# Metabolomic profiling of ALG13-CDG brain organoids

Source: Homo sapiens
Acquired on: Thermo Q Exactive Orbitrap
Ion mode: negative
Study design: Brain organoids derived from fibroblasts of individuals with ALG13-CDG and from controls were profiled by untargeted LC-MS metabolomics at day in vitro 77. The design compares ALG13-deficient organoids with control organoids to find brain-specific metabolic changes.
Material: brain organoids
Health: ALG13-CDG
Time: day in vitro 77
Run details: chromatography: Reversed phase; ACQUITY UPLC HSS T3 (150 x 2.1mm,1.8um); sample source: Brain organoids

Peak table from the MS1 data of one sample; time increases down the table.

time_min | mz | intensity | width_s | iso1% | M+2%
16.75 | 87.045 | 1.7e7 | 2 | - | -
16.79 | 116.929 | 1.5e7 | 3 | - | -
16.79 | 132.924 | 3.1e6 | 9 | - | -
16.87 | 130.944 | 1.1e7 | 4 | - | -
16.87 | 155.072 | 9.1e6 | 9 | - | -
16.87 | 132.924 | 3.0e6 | 6 | - | -
16.88 | 116.929 | 1.3e7 | 4 | - | -
16.93 | 155.072 | 9.9e6 | 4 | 9 | 1
16.95 | 116.929 | 1.5e7 | 8 | - | -
16.95 | 132.924 | 3.5e6 | 4 | - | -
16.95 | 111.082 | 2.6e6 | 25 | 8 | -
16.96 | 130.944 | 1.2e7 | 5 | - | -
16.96 | 141.017 | 1.1e7 | 6 | - | -
16.96 | 133.014 | 6.2e6 | 20 | - | -
16.97 | 160.106 | 4.5e6 | 29 | 4 | -
16.97 | 192.067 | 3.1e6 | 14 | 12 | -
16.99 | 241.106 | 7.0e5 | 28 | 12 | -
17.04 | 87.045 | 1.9e7 | 4 | - | -
17.04 | 130.944 | 1.0e7 | 3 | - | -
17.05 | 338.988 | 4.6e6 | 19 | 7 | 2
17.05 | 132.924 | 3.0e6 | 5 | - | -
17.05 | 360.970 | 8.6e5 | 20 | - | -
17.06 | 205.035 | 2.9e6 | 18 | - | -
17.08 | 129.056 | 5.3e6 | 5 | - | -
17.12 | 116.929 | 1.5e7 | 5 | - | -
17.12 | 129.056 | 1.4e7 | 5 | - | -
17.12 | 141.017 | 1.0e7 | 7 | - | -
17.12 | 157.087 | 4.2e6 | 20 | - | -
17.12 | 132.924 | 3.1e6 | 4 | - | -
17.12 | 204.034 | 6.2e5 | 15 | - | -
17.13 | 119.035 | 4.5e6 | 4 | - | -
17.15 | 159.030 | 1.3e6 | 30 | - | -
17.16 | 133.014 | 6.6e6 | 7 | - | -
17.16 | 168.103 | 6.2e5 | 46 | 11 | -
17.18 | 87.045 | 1.8e7 | 3 | - | -
17.18 | 119.035 | 4.1e6 | 4 | - | -
17.19 | 132.924 | 3.3e6 | 4 | - | -
17.24 | 87.045 | 1.8e7 | 2 | - | -
17.26 | 116.929 | 1.6e7 | 12 | - | -
17.26 | 141.017 | 1.0e7 | 7 | - | -
17.26 | 133.014 | 6.1e6 | 13 | - | -
17.26 | 119.035 | 4.2e6 | 4 | - | -
17.27 | 132.924 | 3.4e6 | 4 | - | -
17.27 | 143.108 | 2.6e6 | 42 | 8 | -
17.27 | 320.047 | 7.8e5 | 15 | - | -
17.32 | 145.087 | 8.0e6 | 9 | - | -
17.32 | 211.059 | 7.7e5 | 18 | - | -
17.33 | 119.035 | 4.6e6 | 9 | - | -
17.33 | 130.059 | 4.5e6 | 20 | - | -
17.33 | 187.098 | 3.5e6 | 79 | - | -
17.33 | 132.924 | 2.8e6 | 2 | - | -
17.33 | 356.023 | 6.4e5 | 16 | - | -
17.35 | 304.078 | 1.1e6 | 17 | 12 | -
17.38 | 145.087 | 1.0e7 | 3 | - | -
17.38 | 132.924 | 3.0e6 | 3 | - | -
17.39 | 130.944 | 1.2e7 | 29 | - | -
17.40 | 212.075 | 1.4e7 | 60 | - | -
17.44 | 87.045 | 1.8e7 | 15 | - | -
17.44 | 141.017 | 9.4e6 | 3 | - | -
17.46 | 132.924 | 3.0e6 | 4 | - | -
17.48 | 145.087 | 1.3e7 | 4 | 9 | 1
17.50 | 116.929 | 1.6e7 | 8 | - | -
17.50 | 145.087 | 1.4e7 | 4 | 8 | 1
17.50 | 130.944 | 1.1e7 | 5 | - | -
17.51 | 130.944 | 1.0e7 | 2 | - | -
17.55 | 87.045 | 1.7e7 | 4 | - | -
17.55 | 116.929 | 1.7e7 | 8 | - | -
17.55 | 165.019 | 9.0e6 | 5 | - | -
17.55 | 144.067 | 3.4e6 | 26 | 6 | -
17.57 | 145.087 | 1.4e7 | 10 | - | -
17.60 | 165.019 | 9.1e6 | 3 | 9 | -
17.60 | 289.067 | 3.2e6 | 18 | 11 | -
17.62 | 121.030 | 6.3e6 | 27 | - | -
17.62 | 271.057 | 5.6e5 | 19 | - | -
17.62 | 132.924 | 3.3e6 | 14 | - | -
17.64 | 116.929 | 1.6e7 | 10 | - | -
17.69 | 167.035 | 2.5e6 | 5 | - | -
17.70 | 403.008 | 6.3e6 | 18 | 9 | 3
17.70 | 607.175 | 2.4e6 | 9 | 21 | 5
17.70 | 629.157 | 8.1e5 | 17 | - | -
17.71 | 285.073 | 5.3e6 | 19 | 12 | 2
17.71 | 401.060 | 1.8e6 | 19 | 14 | -
17.72 | 130.944 | 1.2e7 | 8 | - | -
17.72 | 325.065 | 3.3e6 | 20 | 11 | -
17.73 | 119.035 | 4.8e6 | 16 | - | -
17.73 | 132.924 | 3.6e6 | 12 | - | -
17.73 | 142.124 | 1.7e6 | 110 | - | -
17.74 | 167.035 | 5.2e6 | 3 | - | -
17.78 | 167.035 | 8.8e6 | 2 | - | -
17.80 | 212.075 | 1.4e7 | 6 | - | -
17.82 | 141.017 | 1.1e7 | 5 | - | -
17.82 | 133.014 | 6.5e6 | 29 | - | -
17.86 | 116.929 | 1.7e7 | 8 | - | -
17.86 | 116.921 | 3.4e6 | 172 | - | -
17.86 | 139.040 | 1.0e6 | 20 | - | -
17.87 | 157.051 | 3.4e6 | 22 | 6 | -
17.87 | 113.061 | 9.9e5 | 24 | - | -
17.87 | 237.007 | 8.6e5 | 12 | - | -
17.89 | 119.035 | 4.3e6 | 4 | - | -
17.90 | 191.020 | 5.4e6 | 35 | - | -
17.91 | 141.017 | 1.1e7 | 8 | - | -
17.91 | 482.962 | 7.3e5 | 37 | - | -
17.94 | 170.082 | 1.1e7 | 27 | 9 | -
17.97 | 133.014 | 6.2e6 | 6 | - | -
17.97 | 132.924 | 3.3e6 | 5 | - | -
17.98 | 119.035 | 4.9e6 | 6 | - | -
17.98 | 286.129 | 1.4e6 | 41 | - | -
17.99 | 175.098 | 4.1e6 | 10 | - | -
18.00 | 116.929 | 1.6e7 | 17 | - | -
18.00 | 130.944 | 1.2e7 | 13 | - | -
18.00 | 133.014 | 6.4e6 | 27 | - | -
18.00 | 302.051 | 7.1e5 | 19 | - | -
18.02 | 141.017 | 1.2e7 | 8 | - | -
18.05 | 211.059 | 9.8e5 | 23 | - | -
18.10 | 167.035 | 1.3e7 | 9 | - | -
18.10 | 175.098 | 4.7e6 | 24 | 9 | -
18.10 | 132.924 | 3.4e6 | 27 | - | -
18.13 | 274.166 | 1.6e6 | 45 | - | -
18.14 | 128.108 | 7.0e5 | 24 | - | -
18.15 | 87.045 | 1.6e7 | 2 | - | -
18.15 | 130.944 | 1.2e7 | 8 | - | -
18.18 | 119.035 | 4.9e6 | 12 | - | -
18.21 | 159.066 | 1.8e6 | 29 | - | -
18.24 | 286.166 | 6.1e5 | 60 | - | -
18.25 | 130.944 | 1.2e7 | 6 | - | -
18.26 | 116.929 | 1.6e7 | 4 | - | -
18.26 | 212.075 | 1.4e7 | 20 | - | -
18.30 | 87.045 | 1.7e7 | 4 | - | -
18.31 | 87.045 | 1.7e7 | 4 | - | -
18.32 | 527.971 | 7.9e5 | 27 | 13 | -
18.34 | 505.989 | 5.2e6 | 25 | 10 | 3
18.36 | 202.109 | 5.3e6 | 28 | - | -
18.37 | 130.944 | 1.2e7 | 20 | - | -
18.43 | 119.035 | 4.8e6 | 6 | - | -
18.44 | 154.124 | 5.9e5 | 32 | - | -
18.47 | 119.035 | 4.6e6 | 4 | - | -
18.56 | 137.025 | 1.2e6 | 20 | - | -
18.57 | 119.035 | 4.5e6 | 5 | - | -
18.58 | 87.045 | 1.8e7 | 6 | - | -
18.58 | 99.045 | 1.1e6 | 52 | - | -
18.58 | 240.124 | 8.4e5 | 18 | - | -
18.61 | 127.077 | 7.0e6 | 5 | - | -
18.64 | 135.045 | 7.0e5 | 25 | - | -
18.67 | 127.077 | 9.8e6 | 3 | 9 | -
18.68 | 132.924 | 3.4e6 | 13 | - | -
18.68 | 127.077 | 1.2e7 | 7 | 7 | -
18.69 | 141.017 | 1.9e7 | 4 | - | -
18.69 | 116.929 | 1.5e7 | 3 | - | -
18.69 | 212.075 | 1.5e7 | 18 | - | -
18.70 | 87.045 | 1.7e7 | 3 | - | -
18.71 | 130.944 | 1.2e7 | 9 | - | -
18.73 | 87.045 | 1.7e7 | 2 | - | -
18.75 | 212.075 | 1.3e7 | 3 | - | -
18.75 | 141.092 | 3.7e6 | 28 | - | -
18.75 | 143.071 | 1.6e6 | 37 | 7 | -
18.81 | 141.017 | 1.8e7 | 2 | - | -
18.81 | 87.045 | 1.7e7 | 2 | - | -
18.83 | 212.075 | 1.5e7 | 9 | - | -
18.83 | 230.140 | 8.3e5 | 25 | - | -
18.84 | 113.022 | 9.3e5 | 71 | - | -
18.86 | 116.929 | 1.4e7 | 4 | - | -
18.91 | 141.092 | 4.5e6 | 19 | - | -
18.91 | 132.924 | 3.9e6 | 8 | - | -
18.91 | 116.921 | 3.8e6 | 30 | - | -
18.94 | 141.017 | 1.7e7 | 4 | - | -
18.96 | 186.114 | 4.9e6 | 31 | - | -
18.97 | 212.075 | 1.3e7 | 6 | - | -
18.97 | 320.050 | 7.7e5 | 10 | - | -
18.99 | 418.039 | 6.1e5 | 22 | - | -
18.99 | 419.987 | 1.5e6 | 12 | 11 | -
19.01 | 116.929 | 1.8e7 | 10 | - | -
19.01 | 641.132 | 2.7e6 | 9 | 27 | 7
19.01 | 357.275 | 7.4e5 | 26 | - | -
19.01 | 401.338 | 6.5e5 | 25 | 28 | -
19.02 | 87.045 | 1.8e7 | 20 | - | -
19.02 | 320.052 | 1.3e6 | 8 | - | -
19.03 | 130.944 | 1.5e7 | 13 | - | -
19.03 | 210.150 | 3.0e6 | 23 | 13 | -
19.03 | 147.030 | 1.5e6 | 3 | - | -
19.04 | 185.082 | 1.1e6 | 24 | - | -
19.04 | 284.223 | 9.3e5 | 25 | - | -
19.05 | 355.259 | 8.0e5 | 25 | - | -
19.07 | 147.030 | 1.4e6 | 6 | - | -
19.11 | 130.944 | 1.5e7 | 2 | - | -
19.12 | 295.202 | 9.3e5 | 21 | - | -
19.13 | 130.944 | 1.5e7 | 2 | - | -
19.14 | 364.025 | 1.1e6 | 19 | - | -
19.15 | 333.091 | 2.0e6 | 16 | - | -
19.15 | 355.073 | 5.9e5 | 20 | - | -
19.16 | 424.047 | 1.0e6 | 20 | 18 | -
19.16 | 707.078 | 9.4e5 | 18 | - | -
19.18 | 289.101 | 2.8e6 | 16 | 18 | 6
19.21 | 343.047 | 2.5e6 | 19 | 15 | -
19.22 | 130.944 | 1.6e7 | 2 | - | -
19.22 | 685.096 | 2.2e6 | 18 | 25 | 7
19.22 | 216.051 | 8.6e5 | 20 | - | -
19.22 | 196.062 | 6.1e5 | 21 | - | -
19.23 | 663.114 | 4.2e6 | 20 | 25 | 6
19.23 | 284.041 | 7.1e5 | 20 | - | -
19.23 | 240.051 | 5.8e6 | 20 | 11 | -
